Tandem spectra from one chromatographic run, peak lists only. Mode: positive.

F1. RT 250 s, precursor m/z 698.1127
129.1020 22
187.1429 13
201.1221 100
202.1248 12
213.0859 13
215.1380 8
226.1172 7
228.0964 8
229.1174 17
243.1333 10
244.1289 10
246.1072 13
312.1539 8
330.1659 7
341.1801 20
374.2484 14
454.2632 12
618.3167 8

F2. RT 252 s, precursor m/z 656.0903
129.1016 13
156.1027 5
173.1279 7
187.1420 10
200.1036 7
201.1225 100
202.1259 8
215.1366 9
218.1490 6
226.1168 8
228.0963 9
229.1178 12
243.1350 7
244.1289 12
246.1070 12
313.1832 6
341.1804 18
454.2650 9

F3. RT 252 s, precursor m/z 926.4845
129.1045 20
201.1230 100
213.0835 25
229.1218 29
230.1187 14
316.1477 21
341.1842 29
374.2553 24
454.2614 16
456.2177 11
474.2281 19
805.4344 11
850.4628 14
904.3939 11
922.0131 17
923.0164 68
924.0040 23
926.4830 79

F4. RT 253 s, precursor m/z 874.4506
129.1022 11
201.1223 100
202.1248 9
218.1487 10
228.0963 7
229.1167 36
244.1278 8
246.1076 13
316.1500 9
330.1649 7
333.1753 10
341.1794 18
454.2650 7
456.2082 9
474.2185 10
852.9438 10
853.4440 12
874.4496 73

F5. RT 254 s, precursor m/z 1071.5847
138.0543 23
159.0884 15
168.0639 16
186.0750 16
204.0834 22
290.0873 20
366.1385 31
413.2616 14
530.2880 15
659.3350 14
810.3737 18
827.3997 15
828.4072 18
845.4415 17
923.4683 15
940.4926 21
1054.5646 16
1071.5778 100

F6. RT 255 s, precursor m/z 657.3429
129.1017 30
141.1016 10
156.1012 10
183.1120 7
187.1431 16
200.1019 10
201.1225 100
202.1257 10
215.1374 10
226.1172 9
228.0980 11
229.1160 10
243.1329 9
244.1286 15
246.1071 16
312.1591 6
341.1799 16
454.2638 7

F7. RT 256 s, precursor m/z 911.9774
159.0905 32
228.0950 29
245.1836 40
285.1556 28
286.1133 33
399.1955 28
530.2925 27
751.3732 28
789.3906 31
789.8898 32
845.4131 41
845.9294 90
846.4279 100
846.9297 38
864.4583 26
902.9630 29
903.4684 33
911.9775 59

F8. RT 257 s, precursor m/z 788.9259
159.0901 45
172.0708 25
175.1072 24
200.1370 19
203.1013 23
245.1847 42
286.1132 24
506.2715 33
609.8163 17
619.3561 24
659.3344 20
667.3447 29
704.4456 21
714.8727 18
723.3804 42
723.8813 48
732.4386 100
733.4428 42

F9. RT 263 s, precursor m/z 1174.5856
252.1335 58
292.1265 28
399.2039 32
405.2099 33
567.2961 26
650.3333 36
651.3127 100
652.3112 48
779.3629 42
803.4052 77
804.4130 47
818.4183 81
819.4211 42
820.4156 25
926.4482 28
1051.5143 42
1052.0165 46
1052.5243 45

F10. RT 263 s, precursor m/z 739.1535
120.0809 92
129.1017 56
132.0778 61
187.0854 69
217.0789 67
230.1279 94
254.1221 63
258.1217 100
263.0995 48
271.1479 93
277.1198 44
384.2319 79
549.2596 50
610.3261 58
693.3922 60
694.3973 44
735.7258 44
736.0636 43

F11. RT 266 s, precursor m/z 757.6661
86.0980 23
129.1019 62
136.0759 93
171.1488 78
183.1477 46
199.1419 51
211.1429 48
226.1537 100
249.1574 32
261.1579 35
282.1809 31
286.1768 24
354.2500 32
469.2715 22
486.3045 96
487.3000 25
730.3739 41
757.6681 41

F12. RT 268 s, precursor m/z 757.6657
129.1018 60
136.0753 82
171.1480 70
183.1475 49
199.1425 34
211.1420 47
226.1533 94
244.1269 20
261.1538 45
282.1786 35
286.1743 24
354.2469 48
486.3011 100
487.3056 25
601.3291 18
658.3275 18
730.3715 37
757.6642 54

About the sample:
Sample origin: Mus musculus
Instrument: impact
Material: caecum tissue
Health: colorectal cancer
Method: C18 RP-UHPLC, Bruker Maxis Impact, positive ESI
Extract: methanol-water (1:1)
Data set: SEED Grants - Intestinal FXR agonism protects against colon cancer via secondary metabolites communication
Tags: SEED Grants, Mouse, GNPS, Metabolomics
